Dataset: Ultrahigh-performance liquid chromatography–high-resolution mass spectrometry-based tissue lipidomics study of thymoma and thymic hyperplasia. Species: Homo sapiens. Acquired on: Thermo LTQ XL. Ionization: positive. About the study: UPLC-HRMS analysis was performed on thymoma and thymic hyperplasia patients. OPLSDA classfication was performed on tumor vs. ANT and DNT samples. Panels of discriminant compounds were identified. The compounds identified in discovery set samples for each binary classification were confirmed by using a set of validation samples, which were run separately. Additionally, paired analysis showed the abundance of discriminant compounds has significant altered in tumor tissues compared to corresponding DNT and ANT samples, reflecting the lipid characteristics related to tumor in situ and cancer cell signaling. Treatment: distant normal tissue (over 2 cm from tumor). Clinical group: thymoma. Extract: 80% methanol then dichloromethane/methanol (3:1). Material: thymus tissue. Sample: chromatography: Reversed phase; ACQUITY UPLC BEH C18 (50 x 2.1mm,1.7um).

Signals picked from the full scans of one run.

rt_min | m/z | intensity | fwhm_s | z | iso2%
9.14 | 655.467 | 1.9e4 | 11 | 1 | -
9.14 | 833.581 | 9.5e3 | 14 | - | -
9.14 | 787.563 | 3.8e3 | 8 | - | -
9.14 | 662.594 | 3.5e3 | 8 | - | -
9.16 | 639.493 | 3.8e4 | 11 | 1 | 8
9.16 | 196.826 | 1.2e4 | 6 | - | -
9.16 | 796.618 | 1.2e4 | 15 | 1 | 16
9.16 | 702.541 | 5.9e3 | 14 | - | -
9.16 | 115.086 | 4.6e3 | 13 | - | -
9.16 | 759.583 | 4.3e3 | 20 | - | -
9.18 | 635.561 | 5.2e3 | 8 | - | -
9.18 | 551.556 | 3.9e3 | 13 | - | -
9.21 | 196.822 | 9.4e3 | 4 | - | -
9.23 | 582.579 | 1.3e4 | 10 | - | -
9.23 | 550.553 | 9.1e3 | 13 | - | -
9.23 | 620.595 | 5.6e3 | 9 | 1 | -
9.23 | 637.558 | 5.3e3 | 12 | - | -
9.23 | 567.552 | 4.9e3 | 17 | - | -
9.26 | 809.650 | 2.7e4 | 13 | 1 | -
9.26 | 600.517 | 3.7e3 | 70 | - | -
9.26 | 129.101 | 3.6e3 | 20 | - | -
9.28 | 145.169 | 8.1e4 | 6 | - | -
9.28 | 636.555 | 1.1e4 | 13 | - | -
9.28 | 827.622 | 5.1e3 | 14 | - | -
9.28 | 782.602 | 4.4e3 | 10 | 1 | -
9.30 | 566.548 | 1.4e4 | 17 | - | -
9.30 | 550.626 | 7.4e3 | 65 | - | -
9.30 | 583.583 | 4.2e3 | 11 | - | -
9.30 | 736.540 | 4.0e3 | 14 | - | -
9.31 | 760.563 | 7.2e3 | 4 | - | -
9.31 | 746.567 | 5.7e3 | 11 | - | -
9.37 | 324.216 | 2.6e4 | 16 | 1 | -
9.37 | 572.486 | 5.5e3 | 26 | - | -
9.38 | 158.081 | 5.8e3 | 9 | - | -
9.40 | 144.065 | 4.6e3 | 10 | - | -
9.43 | 786.373 | 3.7e3 | 5 | - | -
9.47 | 786.537 | 2.4e4 | 18 | - | -
9.49 | 582.591 | 7.8e3 | 15 | - | -
9.50 | 786.480 | 1.2e4 | 14 | - | -
9.50 | 196.821 | 1.0e4 | 10 | 3 | -
9.50 | 692.520 | 9.8e3 | 16 | 1 | -
9.50 | 786.462 | 9.3e3 | 13 | 1 | -
9.50 | 824.553 | 7.9e3 | 16 | - | -
9.50 | 903.569 | 5.3e3 | 13 | - | -
9.50 | 786.330 | 4.9e3 | 13 | 2 | -
9.50 | 787.749 | 4.3e3 | 12 | - | -
9.50 | 786.237 | 3.9e3 | 13 | - | -
9.52 | 786.653 | 2.6e4 | 13 | 1 | 27
9.52 | 786.529 | 2.1e4 | 15 | 1 | 18
9.52 | 787.669 | 1.4e4 | 19 | 1 | -
9.52 | 786.422 | 7.0e3 | 13 | 3 | -
9.52 | 786.378 | 7.0e3 | 12 | 2 | -
9.52 | 786.364 | 6.5e3 | 10 | 2 | -
9.52 | 786.313 | 5.9e3 | 11 | 2 | -
9.52 | 805.570 | 4.8e3 | 10 | 2 | -
9.52 | 787.782 | 4.2e3 | 8 | - | -
9.52 | 787.431 | 3.7e3 | 13 | 3 | -
9.54 | 808.579 | 7.5e4 | 16 | 1 | -
9.54 | 537.533 | 7.2e3 | 14 | - | -
9.54 | 970.553 | 6.9e3 | 16 | 1 | -
9.54 | 787.507 | 6.2e3 | 10 | - | -
9.54 | 786.280 | 6.0e3 | 8 | 2 | -
9.54 | 786.348 | 5.3e3 | 11 | - | -
9.54 | 786.258 | 4.4e3 | 12 | - | -
9.54 | 787.821 | 4.2e3 | 11 | - | -
9.55 | 196.652 | 1.4e4 | 19 | 2 | -
9.55 | 592.564 | 1.1e4 | 16 | 1 | -
9.55 | 797.587 | 9.8e3 | 7 | 2 | -
9.55 | 787.738 | 7.0e3 | 14 | - | -
9.55 | 196.778 | 5.6e3 | 13 | - | -
9.55 | 786.838 | 4.8e3 | 15 | - | -
9.55 | 942.557 | 4.7e3 | 17 | - | -
9.55 | 794.814 | 4.6e3 | 8 | - | -
9.55 | 832.237 | 4.6e3 | 17 | - | -
9.55 | 786.909 | 4.3e3 | 11 | 1 | -
9.55 | 870.550 | 4.1e3 | 17 | - | -
9.55 | 786.304 | 4.0e3 | 11 | - | -
9.57 | 787.633 | 3.1e4 | 13 | 1 | -
9.57 | 787.540 | 1.1e4 | 15 | - | -
9.57 | 787.685 | 8.3e3 | 19 | 1 | -
9.57 | 196.903 | 6.4e3 | 17 | - | -
9.57 | 198.705 | 5.1e3 | 11 | - | -
9.57 | 786.297 | 5.0e3 | 11 | 2 | -
9.57 | 825.555 | 4.5e3 | 16 | - | -
9.57 | 786.321 | 4.4e3 | 6 | 2 | -
9.57 | 946.595 | 4.3e3 | 7 | - | -
9.57 | 787.889 | 4.2e3 | 12 | - | -
9.57 | 786.273 | 3.8e3 | 13 | - | -
9.58 | 786.567 | 6.7e4 | 14 | 1 | 20
9.58 | 786.641 | 5.7e4 | 13 | 1 | 15
9.58 | 787.568 | 3.4e4 | 11 | 1 | -
9.58 | 786.521 | 2.2e4 | 14 | 1 | -
9.58 | 273.493 | 7.1e3 | 12 | - | -
9.58 | 787.704 | 7.0e3 | 17 | - | -
9.58 | 794.820 | 4.7e3 | 8 | - | -
9.58 | 787.769 | 4.4e3 | 14 | - | -
9.58 | 750.585 | 4.2e3 | 12 | - | -
9.58 | 810.580 | 3.8e3 | 12 | - | -
9.58 | 790.627 | 3.7e3 | 6 | - | -
9.60 | 786.672 | 2.6e4 | 16 | 1 | 10
9.60 | 786.513 | 1.5e4 | 16 | 1 | -
9.60 | 840.571 | 1.3e4 | 24 | 1 | -
9.60 | 902.566 | 1.2e4 | 15 | - | -
9.60 | 786.446 | 1.1e4 | 12 | - | -
9.60 | 196.819 | 1.0e4 | 4 | - | -
9.60 | 786.429 | 8.8e3 | 12 | 3 | -
9.60 | 827.623 | 5.0e3 | 15 | 1 | -
9.60 | 786.356 | 4.7e3 | 21 | 2 | -
9.62 | 786.338 | 5.4e3 | 15 | - | -
9.62 | 786.288 | 4.7e3 | 9 | - | -
9.62 | 721.544 | 4.6e3 | 12 | - | -
9.62 | 787.015 | 4.3e3 | 9 | - | -
9.62 | 787.412 | 4.3e3 | 12 | - | -
9.62 | 370.294 | 4.3e3 | 31 | - | -
9.62 | 780.633 | 3.7e3 | 10 | - | -
9.63 | 748.584 | 7.6e4 | 15 | - | -
9.63 | 786.755 | 5.6e3 | 9 | - | -
9.65 | 787.556 | 1.0e4 | 5 | - | -
9.65 | 786.714 | 8.9e3 | 18 | - | -
9.67 | 786.496 | 1.6e4 | 18 | 1 | -
9.67 | 728.601 | 5.6e3 | 13 | 1 | -
9.67 | 794.836 | 4.4e3 | 24 | - | -
9.68 | 749.587 | 2.8e4 | 17 | - | -
9.68 | 786.430 | 5.8e3 | 4 | - | -
9.68 | 740.519 | 5.7e3 | 13 | 1 | -
9.68 | 644.595 | 4.7e3 | 16 | - | -
9.68 | 786.798 | 3.9e3 | 4 | - | -
9.70 | 750.599 | 2.6e4 | 15 | - | -
9.70 | 745.620 | 5.6e3 | 17 | - | -
9.72 | 102.125 | 4.3e3 | 7 | - | -
9.73 | 660.554 | 2.2e4 | 14 | 1 | -
9.73 | 198.714 | 5.5e3 | 16 | - | -
9.75 | 686.570 | 2.0e4 | 11 | 1 | -
9.75 | 658.538 | 1.8e4 | 13 | 1 | -
9.75 | 540.533 | 1.2e4 | 10 | 1 | -
9.75 | 751.603 | 1.0e4 | 15 | 1 | -
9.75 | 820.618 | 4.5e3 | 14 | 1 | -
9.77 | 794.566 | 3.6e4 | 15 | 1 | -
9.77 | 688.585 | 2.5e4 | 11 | 1 | -
9.77 | 790.531 | 1.4e4 | 14 | 1 | -
9.79 | 768.599 | 5.0e3 | 10 | - | -
9.79 | 682.360 | 3.8e3 | 79 | - | -
9.80 | 356.351 | 4.9e3 | 68 | - | -
9.82 | 758.603 | 9.1e3 | 18 | 1 | -
9.84 | 712.585 | 2.2e4 | 14 | 1 | 10
9.84 | 684.554 | 1.6e4 | 15 | 1 | -
9.84 | 596.522 | 3.8e3 | 15 | - | -
9.86 | 796.617 | 1.3e4 | 15 | - | -
9.87 | 784.582 | 7.1e3 | 14 | 1 | -
9.87 | 624.554 | 5.3e3 | 11 | - | -
9.89 | 460.267 | 8.9e3 | 123 | - | -
9.91 | 117.138 | 6.8e4 | 70 | - | -
9.91 | 196.820 | 7.3e3 | 14 | - | -
9.91 | 187.126 | 6.3e3 | 21 | - | -
9.93 | 776.614 | 3.3e4 | 15 | 1 | 12
9.93 | 797.620 | 4.9e3 | 18 | - | -
9.94 | 198.708 | 4.5e3 | 10 | - | -
9.96 | 733.620 | 7.1e4 | 14 | 1 | 6
9.96 | 826.627 | 4.6e3 | 16 | - | -
9.98 | 640.622 | 7.4e4 | 13 | 1 | 6
9.98 | 198.704 | 3.7e3 | 28 | - | -
10.02 | 130.158 | 3.6e4 | 279 | 1 | -
10.02 | 522.594 | 1.4e4 | 20 | 1 | -
10.02 | 139.049 | 5.5e3 | 19 | - | -
10.02 | 622.538 | 3.8e3 | 25 | - | -
10.05 | 196.825 | 5.5e3 | 5 | - | -
10.07 | 718.571 | 1.8e4 | 17 | - | -
10.07 | 125.070 | 7.4e3 | 22 | - | -
10.07 | 171.185 | 5.0e3 | 17 | - | -
10.09 | 123.055 | 6.2e4 | 99 | - | -
10.09 | 116.081 | 8.7e3 | 124 | - | -
10.09 | 906.256 | 5.2e3 | 29 | - | -
10.09 | 650.569 | 3.8e3 | 19 | - | -
10.12 | 719.575 | 6.3e3 | 18 | 1 | -
10.14 | 836.613 | 1.7e4 | 17 | 1 | 14
10.14 | 835.613 | 3.6e3 | 36 | - | -
10.16 | 770.566 | 7.9e3 | 21 | - | -
10.16 | 114.091 | 6.2e3 | 50 | - | -
10.18 | 714.228 | 7.1e3 | 16 | 1 | -
10.18 | 603.510 | 4.7e3 | 24 | - | -
10.18 | 552.532 | 4.2e3 | 13 | 1 | -
10.18 | 744.495 | 3.5e3 | 15 | - | -
10.19 | 748.582 | 6.3e4 | 16 | 1 | 8
10.19 | 744.589 | 8.0e3 | 13 | 1 | 33
10.19 | 198.710 | 6.0e3 | 14 | - | -
10.19 | 684.182 | 5.2e3 | 11 | - | -
10.19 | 689.195 | 4.9e3 | 16 | - | -
10.19 | 812.641 | 4.9e3 | 12 | - | -
10.19 | 812.654 | 4.5e3 | 10 | - | -
10.19 | 812.549 | 4.3e3 | 5 | - | -
10.19 | 744.617 | 4.2e3 | 11 | - | -
10.19 | 745.523 | 4.2e3 | 5 | - | -
10.19 | 744.605 | 3.8e3 | 11 | 1 | -
10.19 | 685.221 | 3.8e3 | 8 | - | -
10.19 | 794.828 | 3.6e3 | 60 | - | -
10.21 | 744.519 | 7.8e3 | 17 | 1 | -
10.21 | 158.081 | 5.1e3 | 51 | - | -
10.21 | 771.570 | 4.8e3 | 18 | - | -
10.21 | 744.484 | 4.5e3 | 13 | - | -
10.23 | 766.532 | 2.2e4 | 17 | 1 | 6
